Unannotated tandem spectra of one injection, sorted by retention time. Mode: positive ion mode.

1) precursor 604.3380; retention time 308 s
Mz: [133.084, 144.074, 149.084, 199.066, 211.086, 276.150, 335.015, 338.228, 341.236, 408.954, 418.186, 424.973, 467.342, 493.898, 496.550, 499.246, 505.030, 514.150, 517.105, 517.142, 529.520, 534.436, 541.893, 561.303, 593.843, 602.272, 602.347, 604.336]
i: [83, 87, 84, 86, 82, 80, 102, 122, 89, 90, 83, 90, 82, 76, 79, 86, 80, 79, 89, 84, 95, 76, 77, 76, 84, 109, 82, 999]

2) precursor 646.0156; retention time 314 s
Mz: [133.086, 153.095, 222.065, 245.934, 269.994, 274.924, 278.032, 301.183, 325.162, 337.270, 359.254, 365.131, 377.140, 419.167, 435.208, 441.024, 443.233, 575.084, 583.173, 595.022, 622.032, 625.884, 634.502, 637.370, 637.894, 643.401, 644.008, 646.010]
i: [53, 29, 34, 25, 36, 33, 35, 28, 30, 25, 33, 27, 26, 29, 26, 25, 32, 25, 25, 28, 37, 28, 39, 42, 28, 28, 999, 95]

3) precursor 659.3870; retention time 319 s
Mz: [232.127, 291.036, 310.984, 346.995, 383.907, 387.060, 398.704, 400.933, 428.459, 429.956, 437.416, 444.143, 470.968, 477.225, 496.941, 550.530, 554.534, 562.827, 570.398, 591.532, 613.253, 613.381, 639.938, 640.532, 640.995, 642.589, 650.011, 656.981]
i: [619, 860, 658, 569, 645, 557, 784, 999, 544, 683, 797, 683, 683, 557, 557, 696, 582, 569, 544, 860, 582, 607, 911, 594, 797, 544, 721, 582]

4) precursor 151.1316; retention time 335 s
Mz: [105.076, 106.066, 107.079, 110.974, 120.079, 121.083, 122.090, 132.004, 134.097, 135.105, 136.108, 137.109, 148.106, 149.115, 151.131]
i: [40, 43, 48, 39, 63, 39, 54, 69, 368, 999, 155, 28, 36, 33, 144]

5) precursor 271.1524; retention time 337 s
Mz: [115.957, 119.044, 130.933, 133.066, 139.111, 146.905, 149.008, 150.926, 151.112, 157.100, 165.005, 171.962, 190.941, 193.155, 194.932, 195.113, 199.949, 206.929, 211.167, 223.021, 228.960, 230.946, 246.881, 247.923, 253.140, 257.921, 269.128, 271.151]
i: [73, 64, 89, 79, 91, 70, 83, 64, 89, 100, 76, 105, 78, 81, 76, 67, 76, 73, 89, 73, 64, 91, 86, 62, 79, 76, 67, 999]

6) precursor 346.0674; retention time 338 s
Mz: [167.036, 168.924, 173.086, 174.905, 177.003, 179.083, 180.920, 184.944, 195.068, 197.097, 212.079, 225.125, 227.070, 230.994, 237.175, 240.951, 251.139, 258.993, 285.152, 285.212, 287.931, 288.144, 292.917, 303.110, 329.168, 341.251, 343.995, 346.064]
i: [136, 83, 95, 85, 151, 136, 89, 93, 115, 155, 104, 108, 108, 125, 89, 112, 87, 136, 93, 108, 85, 95, 100, 91, 119, 131, 112, 999]

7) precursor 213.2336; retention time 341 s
Mz: [101.112, 104.041, 125.989, 128.954, 128.988, 130.019, 130.159, 132.965, 140.049, 146.996, 147.025, 157.167, 159.072, 159.193, 159.937, 163.167, 166.034, 183.148, 186.066, 187.118, 192.998, 201.068, 211.140, 213.232]
i: [123, 200, 132, 104, 77, 144, 113, 79, 180, 149, 135, 361, 144, 108, 67, 180, 87, 125, 79, 132, 91, 79, 335, 999]

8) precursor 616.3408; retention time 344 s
Mz: [166.091, 179.030, 232.133, 234.087, 279.195, 283.223, 288.996, 292.961, 297.128, 299.138, 300.217, 320.236, 349.116, 354.929, 400.049, 462.387, 477.982, 482.981, 483.944, 523.456, 557.178, 567.934, 576.794, 584.111, 590.743, 590.845, 592.321, 593.024]
i: [880, 630, 904, 749, 630, 630, 654, 547, 856, 999, 606, 642, 595, 583, 547, 654, 666, 547, 654, 701, 571, 619, 690, 630, 761, 630, 559, 619]

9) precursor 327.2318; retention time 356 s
Mz: [97.098, 116.054, 128.145, 129.146, 130.073, 144.041, 150.018, 162.041, 169.111, 172.115, 174.120, 204.087, 205.089, 206.078, 207.086, 207.207, 218.948, 238.070, 240.074, 248.990, 257.126, 261.073, 285.268, 285.296, 302.930, 306.856, 324.987, 327.227]
i: [152, 171, 97, 97, 106, 93, 104, 91, 130, 291, 191, 999, 442, 154, 89, 95, 95, 93, 95, 93, 98, 91, 150, 132, 87, 89, 97, 214]

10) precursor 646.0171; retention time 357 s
Mz: [182.041, 189.040, 233.083, 287.115, 289.165, 297.146, 311.914, 328.181, 329.924, 350.266, 377.187, 435.159, 445.192, 454.241, 479.759, 480.588, 512.126, 521.019, 538.078, 553.701, 554.043, 570.964, 583.890, 587.324, 628.357, 643.836, 644.012, 646.020]
i: [33, 33, 41, 35, 44, 45, 40, 36, 37, 50, 45, 36, 34, 45, 38, 38, 39, 34, 39, 40, 37, 38, 35, 42, 45, 35, 999, 112]

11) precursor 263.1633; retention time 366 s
Mz: [109.100, 116.053, 128.000, 133.105, 137.097, 150.992, 159.077, 171.000, 186.941, 187.028, 190.902, 198.965, 202.968, 208.058, 212.932, 214.217, 214.964, 215.224, 218.956, 233.180, 244.227, 245.969, 247.094, 250.122, 257.943, 260.950, 261.138, 263.160]
i: [78, 90, 53, 67, 73, 84, 72, 89, 62, 77, 61, 56, 86, 108, 59, 162, 84, 88, 55, 61, 72, 55, 73, 55, 61, 55, 76, 999]

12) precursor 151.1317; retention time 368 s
Mz: [103.052, 107.075, 110.113, 110.971, 116.929, 118.066, 119.072, 120.082, 121.089, 123.099, 132.003, 134.009, 134.096, 135.104, 136.109, 136.993, 137.107, 149.113, 151.129]
i: [56, 53, 32, 35, 34, 53, 41, 81, 60, 33, 48, 55, 567, 999, 154, 36, 54, 42, 233]

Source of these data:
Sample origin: Veillonella sp. 6127
MS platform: maXis
Run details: material: biofilm extract
Title: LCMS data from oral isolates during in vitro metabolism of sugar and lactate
